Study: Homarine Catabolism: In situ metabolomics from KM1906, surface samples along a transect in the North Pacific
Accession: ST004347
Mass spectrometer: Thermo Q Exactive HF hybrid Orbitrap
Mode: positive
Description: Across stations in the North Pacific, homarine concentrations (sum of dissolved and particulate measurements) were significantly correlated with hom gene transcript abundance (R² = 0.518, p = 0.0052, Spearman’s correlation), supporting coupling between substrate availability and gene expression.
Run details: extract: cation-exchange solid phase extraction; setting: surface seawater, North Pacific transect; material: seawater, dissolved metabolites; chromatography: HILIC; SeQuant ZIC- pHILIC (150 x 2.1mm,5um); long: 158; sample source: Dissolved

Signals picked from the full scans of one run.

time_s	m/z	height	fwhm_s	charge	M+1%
850	166.916	1.6e4	10	-	-
851	60.058	5.0e4	14	-	-
851	158.912	3.1e4	13	-	-
851	520.355	2.8e4	7	-	-
851	239.922	2.5e4	10	-	-
851	276.898	2.0e4	5	-	-
851	306.852	1.7e4	6	-	-
851	223.945	1.5e4	7	-	-
851	354.026	1.4e4	8	-	-
852	373.950	3.6e4	13	-	-
852	618.804	2.4e4	7	-	-
852	576.832	2.1e4	10	-	-
852	613.848	2.0e4	6	-	-
852	209.154	1.6e4	46	-	-
852	228.105	1.6e4	22	-	-
852	200.968	1.6e4	19	-	-
852	357.098	1.4e4	6	-	-
853	284.870	5.9e4	7	-	-
853	303.914	1.7e4	8	-	-
853	186.149	1.6e4	22	-	-
853	127.112	1.4e4	15	-	-
854	218.975	4.8e4	30	-	-
854	264.884	3.5e4	11	-	-
854	455.859	2.2e4	21	-	-
854	493.900	1.9e4	8	-	-
854	319.879	1.8e4	6	-	-
854	229.199	1.7e4	66	-	-
854	130.061	1.5e4	29	-	-
855	240.906	6.2e4	24	-	-
855	260.001	6.1e4	28	-	-
855	338.924	3.0e4	8	-	-
855	144.934	2.9e4	14	-	-
855	405.913	2.6e4	11	-	-
855	502.786	2.6e4	5	-	-
855	417.846	2.5e4	6	-	-
855	412.891	2.2e4	22	-	-
855	333.968	2.1e4	21	-	-
855	460.815	2.0e4	10	-	-
855	261.942	2.0e4	27	-	-
855	202.997	1.8e4	17	-	-
855	404.819	1.7e4	8	-	-
855	360.180	1.6e4	77	-	-
855	216.159	1.5e4	101	-	-
855	384.833	1.5e4	6	-	-
856	372.926	6.7e4	20	-	-
856	612.825	2.7e4	6	-	-
856	450.904	2.2e4	22	-	-
856	402.867	1.9e4	22	-	-
856	139.979	1.6e4	17	-	-
856	416.373	1.5e4	31	-	-
856	335.910	1.5e4	13	-	-
856	256.165	1.4e4	18	-	-
857	292.942	3.4e4	22	-	-
857	375.929	1.9e4	21	-	-
858	602.914	5.7e4	18	-	-
858	484.961	1.7e4	11	-	-
859	366.909	2.4e4	17	-	-
859	207.018	2.2e4	66	-	-
859	215.961	1.6e4	21	-	-
860	60.058	5.1e4	120	-	-
860	251.985	2.3e4	416	-	-
860	211.005	2.0e4	15	-	-
860	719.905	1.7e4	5	-	-
860	462.147	1.6e4	34	-	-
860	369.967	1.5e4	14	-	-
860	680.891	1.5e4	15	-	-
860	295.917	1.8e4	15	-	-
860	107.061	1.8e4	15	-	-
860	716.846	1.6e4	7	-	-
860	150.091	1.5e4	20	-	-
861	486.859	2.5e4	20	-	-
861	709.994	2.2e4	9	-	-
861	832.901	2.2e4	9	-	-
861	241.003	1.8e4	60	-	-
862	487.920	6.3e4	18	-	-
862	717.908	4.4e4	16	-	-
862	250.017	2.5e4	11	-	-
862	161.059	2.0e4	16	-	-
862	670.981	2.0e4	11	-	-
862	140.143	1.6e4	37	-	-
862	604.910	1.6e4	16	-	-
862	366.373	1.5e4	13	-	-
862	197.154	1.4e4	51	-	-
863	230.995	7.4e4	12	-	-
863	712.953	7.3e4	12	-	-
863	827.947	4.1e4	10	-	-
863	139.988	3.2e4	39	-	-
863	481.903	3.1e4	15	-	-
863	822.990	2.6e4	8	-	-
863	135.024	2.3e4	14	-	-
863	595.000	2.1e4	10	-	-
863	596.897	2.1e4	12	-	-
863	169.086	1.7e4	157	-	-
863	480.006	1.6e4	9	-	-
863	124.041	1.6e4	41	-	-
863	87.045	1.5e4	9	-	-
864	707.997	6.3e4	12	-	-
864	599.955	2.5e4	13	-	-
864	711.891	1.9e4	9	-	-
864	195.088	1.8e4	84	-	-
864	136.076	1.7e4	18	-	-
864	365.011	1.5e4	9	-	-
865	223.977	6.1e4	214	-	-
865	254.973	2.6e4	15	-	-
865	144.081	1.7e4	22	-	-
865	135.066	1.5e4	12	-	-
866	179.010	4.8e4	20	-	-
866	380.885	2.2e4	22	-	-
866	115.050	2.0e4	86	-	-
866	281.008	1.9e4	19	-	-
866	675.936	1.9e4	14	-	-
866	440.993	1.7e4	13	-	-
866	279.019	1.5e4	14	-	-
866	276.053	1.5e4	17	-	-
866	157.122	1.5e4	27	-	-
866	89.060	1.5e4	45	-	-
866	829.944	1.5e4	8	-	-
867	235.950	5.9e4	20	-	-
867	166.050	1.8e4	136	-	-
867	157.086	1.5e4	28	-	-
868	607.870	3.8e4	7	-	-
868	445.948	3.0e4	17	-	-
868	601.853	2.0e4	14	-	-
868	122.060	1.6e4	68	-	-
868	97.017	1.5e4	9	-	-
868	288.289	1.4e4	8	-	-
869	166.014	4.6e4	25	-	-
869	722.863	3.0e4	17	-	-
869	236.985	1.6e4	12	-	-
869	97.084	1.6e4	17	-	-
870	492.876	3.6e4	9	-	-
870	330.954	2.4e4	17	-	-
870	244.024	2.2e4	13	-	-
870	259.928	1.9e4	21	-	-
870	178.123	1.8e4	229	-	-
871	285.963	6.1e4	8	-	-
871	340.865	5.0e4	9	-	-
871	377.882	4.3e4	8	-	-
871	497.831	2.7e4	9	-	-
871	460.815	2.1e4	5	-	-
871	502.787	1.9e4	6	-	-
871	176.961	1.8e4	35	-	-
871	215.164	1.5e4	39	-	-
872	251.991	6.1e4	188	-	-
872	278.862	4.5e4	8	-	-
872	77.039	3.2e4	22	-	-
872	170.154	2.1e4	63	-	-
872	202.997	1.8e4	7	-	-
872	198.943	1.5e4	5	-	-
873	498.855	5.6e4	12	1	27
873	284.870	5.1e4	8	-	-
873	378.905	4.9e4	18	-	-
873	240.956	4.1e4	11	-	-
873	297.897	3.0e4	8	-	-
873	319.879	2.3e4	6	-	-
873	306.852	2.1e4	5	-	-
873	404.819	2.0e4	5	-	-
873	354.051	1.9e4	20	-	-
873	613.848	1.8e4	6	-	-
873	618.804	1.8e4	10	-	-
873	101.035	1.6e4	39	-	-
873	493.900	1.5e4	7	-	-
874	420.877	4.5e4	11	-	-
874	300.928	3.8e4	29	-	-
874	239.922	3.8e4	9	-	-
874	180.894	3.2e4	8	-	-
874	224.979	2.6e4	7	-	-
874	186.952	2.4e4	36	-	-
874	520.837	2.0e4	18	-	-
874	318.893	1.5e4	8	-	-
875	342.900	2.9e4	7	-	-
875	576.832	2.3e4	8	-	-
875	295.973	1.8e4	20	-	-
875	270.885	1.6e4	12	-	-
876	204.913	4.7e4	12	-	-
876	442.859	1.6e4	16	-	-
878	153.127	1.6e4	34	-	-
878	214.984	1.6e4	46	-	-
878	416.373	1.6e4	32	-	-
879	179.064	1.5e4	43	-	-
880	234.077	7.8e4	76	-	-
880	227.200	1.5e4	46	-	-
881	193.002	2.4e4	75	-	-
881	447.346	1.5e4	10	-	-
882	89.108	5.3e4	188	-	-
882	338.885	2.0e4	18	-	-
882	460.854	1.8e4	14	-	-
882	241.003	1.6e4	66	-	-
883	124.041	1.7e4	24	-	-
884	477.869	1.9e4	71	-	-
885	114.066	2.1e4	120	-	-
885	101.079	1.4e4	39	-	-
885	329.280	1.4e4	18	-	-
886	335.978	3.0e4	39	-	-
886	356.279	1.9e4	57	-	-
886	279.903	1.8e4	39	-	-
886	416.862	1.8e4	55	-	-
886	164.971	1.6e4	9	-	-
886	209.153	1.5e4	26	-	-
886	174.112	1.5e4	17	-	-
887	208.934	1.9e4	25	-	-
888	140.959	4.1e4	65	-	-
888	421.874	1.5e4	17	-	-
889	294.952	5.0e4	97	-	-
889	356.880	3.8e4	43	-	-
889	178.986	2.5e4	65	-	-
889	140.021	1.6e4	27	-	-
889	141.047	1.5e4	16	-	-
890	313.996	3.7e4	60	-	-
890	495.935	1.6e4	28	-	-
890	268.893	1.6e4	68	-	-
890	452.881	1.6e4	7	-	-
890	277.098	1.5e4	20	-	-
890	210.196	1.4e4	34	-	-
891	124.041	1.6e4	27	-	-
892	261.121	2.2e4	57	-	-
893	482.837	2.1e4	10	-	-
893	249.185	1.5e4	19	-	-
894	294.972	1.7e4	18	-	-
894	166.086	1.5e4	16	-	-
895	275.928	1.6e4	24	-	-
895	556.843	1.6e4	18	-	-
896	338.870	1.9e4	43	-	-
896	451.928	1.7e4	34	-	-
897	316.188	1.5e4	25	-	-
897	158.096	1.5e4	7	-	-
897	357.098	1.9e4	53	-	-
897	423.869	1.5e4	11	-	-
898	384.403	2.5e4	64	-	-
898	375.938	1.6e4	9	-	-
898	314.147	1.5e4	99	-	-
898	173.081	1.5e4	14	-	-
898	107.967	1.4e4	70	-	-
901	288.290	1.6e4	8	-	-
902	478.865	6.3e4	184	-	-
902	369.135	1.5e4	23	-	-
903	382.877	6.8e4	184	-	-
903	77.039	3.5e4	41	-	-
903	457.880	3.0e4	25	-	-
903	195.088	1.6e4	39	-	-
903	127.112	1.6e4	42	-	-
903	480.861	1.5e4	49	-	-
904	117.066	1.6e4	31	-	-
904	268.249	1.6e4	36	-	-
904	280.900	1.5e4	40	-	-
904	133.134	1.5e4	16	-	-
906	101.108	1.7e4	38	-	-
906	185.154	1.6e4	49	-	-
907	240.884	1.5e4	23	-	-
909	272.143	1.8e4	56	-	-
909	315.301	1.4e4	36	-	-
910	402.885	3.4e4	34	-	-
910	227.267	1.6e4	25	-	-
910	460.854	1.6e4	60	-	-
910	660.816	1.5e4	42	-	-
911	170.154	2.0e4	16	-	-
911	212.165	1.6e4	90	-	-
911	147.080	1.6e4	70	-	-
912	583.839	1.7e4	8	-	-
912	284.295	1.6e4	47	-	-
912	109.065	2.0e4	141	-	-
916	183.161	1.4e4	27	-	-
918	209.154	1.6e4	11	-	-
918	416.373	1.6e4	37	-	-
918	162.984	1.5e4	27	-	-
919	77.039	3.0e4	5	-	-
921	678.827	1.8e4	51	-	-
921	179.064	1.5e4	54	-	-
921	210.196	1.5e4	16	-	-
921	462.147	1.5e4	63	-	-
922	456.883	2.8e4	110	-	-
922	213.077	1.7e4	19	-	-
922	111.044	1.6e4	11	-	-
922	106.972	1.5e4	32	-	-
922	150.091	1.5e4	21	-	-
923	166.064	1.8e4	52	-	-
923	135.067	1.7e4	24	-	-
923	170.118	1.6e4	40	-	-
923	136.076	1.6e4	45	-	-
924	107.061	1.5e4	22	-	-
925	124.041	1.5e4	22	-	-
926	77.039	3.7e4	11	-	-
926	230.175	1.7e4	38	-	-
927	227.264	1.7e4	31	-	-
927	172.097	1.6e4	65	-	-
927	396.394	1.6e4	13	-	-
927	476.891	2.4e4	37	-	-
927	340.348	1.5e4	39	-	-
927	156.077	1.5e4	22	-	-
927	200.201	1.4e4	7	-	-
928	383.876	2.2e4	83	-	-
928	495.935	2.2e4	94	-	-
930	105.043	3.7e4	73	-	-
930	420.332	2.0e4	74	-	-
930	112.095	1.6e4	48	-	-
931	215.164	1.7e4	47	-	-
932	230.248	1.5e4	24	-	-
934	77.039	3.3e4	7	-	-
934	158.118	1.6e4	30	-	-
934	72.045	1.5e4	38	-	-
935	552.871	3.0e4	94	-	-
935	288.289	1.7e4	27	-	-
936	578.868	3.3e4	134	-	-
936	596.878	2.9e4	79	-	-
936	369.135	1.4e4	79	-	-
937	577.871	1.9e4	53	-	-
937	704.823	1.5e4	13	-	-
938	579.866	2.2e4	39	-	-
939	517.904	1.7e4	24	-	-
939	604.821	1.6e4	38	-	-
939	674.855	1.5e4	17	-	-
939	180.102	1.5e4	47	-	-
941	124.040	1.6e4	32	-	-
942	77.039	3.2e4	4	-	-
942	499.894	2.1e4	84	-	-
942	581.842	1.5e4	40	-	-
943	313.983	4.1e4	66	-	-
943	398.913	3.7e4	66	-	-
943	338.870	1.6e4	22	-	-
943	304.176	1.5e4	12	-	-
944	470.938	2.8e4	25	-	-
944	127.112	2.0e4	48	-	-
945	573.912	1.9e4	39	-	-
945	443.898	1.5e4	12	-	-
946	72.045	1.5e4	7	-	-
946	364.867	1.4e4	26	-	-
947	100.040	2.1e4	12	-	-
948	157.122	1.7e4	66	-	-
948	595.881	1.6e4	30	-	-
950	500.890	3.7e4	114	-	-
950	123.055	3.1e4	28	-	-
950	70.041	2.5e4	13	-	-
950	144.081	2.1e4	30	-	-
950	140.107	1.8e4	173	-	-
950	228.105	1.7e4	74	-	-
950	165.091	1.4e4	24	-	-
951	96.056	5.1e4	22	-	-
951	85.051	4.8e4	21	-	-
951	69.045	3.0e4	18	-	-
951	440.906	3.0e4	90	-	-
951	159.022	2.8e4	22	-	-
951	97.051	2.4e4	13	-	-
951	261.143	2.4e4	33	-	-
951	107.061	2.3e4	15	-	-
951	227.264	1.8e4	10	-	-
951	135.067	1.7e4	32	-	-
951	82.066	1.6e4	16	-	-
951	153.127	1.6e4	117	-	-
951	366.917	1.5e4	18	-	-
951	108.045	1.5e4	25	-	-
951	108.056	1.4e4	23	-	-
952	186.185	1.9e4	31	-	-
953	382.130	1.5e4	5	-	-
953	84.081	1.5e4	14	-	-
954	120.056	4.5e4	20	-	-
954	77.039	3.8e4	11	-	-
954	547.916	1.7e4	25	-	-
954	314.147	1.5e4	50	-	-
954	126.091	1.4e4	37	-	-
955	215.164	2.0e4	67	-	-
955	591.923	1.8e4	62	-	-
955	106.065	1.5e4	8	-	-
955	209.154	1.5e4	60	-	-
957	468.942	1.9e4	55	-	-
957	105.070	1.8e4	47	-	-
957	213.077	1.6e4	37	-	-
958	139.050	1.7e4	31	-	-
958	504.861	3.0e4	86	-	-
958	600.849	2.7e4	172	-	-
958	521.876	1.6e4	153	-	-
958	583.838	1.5e4	7	-	-
958	580.862	1.4e4	17	-	-
959	362.929	2.7e4	131	-	-
959	674.856	1.9e4	48	-	-
959	213.278	1.7e4	19	-	-
959	501.888	1.6e4	91	-	-
960	469.938	7.4e4	165	-	-
960	660.816	1.8e4	40	-	-
961	435.951	2.7e4	150	-	-
961	136.076	2.1e4	45	-	-
962	123.081	1.5e4	36	-	-
963	393.958	2.6e4	79	-	-
963	124.041	2.0e4	20	-	-
963	214.905	1.5e4	28	-	-
963	232.114	1.5e4	176	-	-
963	101.035	1.4e4	38	-	-
964	604.821	1.4e4	48	-	-
966	77.039	4.5e4	44	-	-
966	184.889	3.0e4	50	-	-
966	99.044	1.5e4	8	-	-
967	522.872	3.1e4	115	-	-
967	249.185	1.8e4	23	-	-
967	329.280	1.6e4	8	-	-
967	124.097	1.6e4	87	-	-
968	133.097	2.6e4	40	-	-
968	227.263	1.8e4	14	-	-
968	422.912	1.6e4	56	-	-
968	626.846	1.5e4	43	-	-
969	109.076	1.7e4	145	-	-
969	186.149	1.6e4	41	-	-
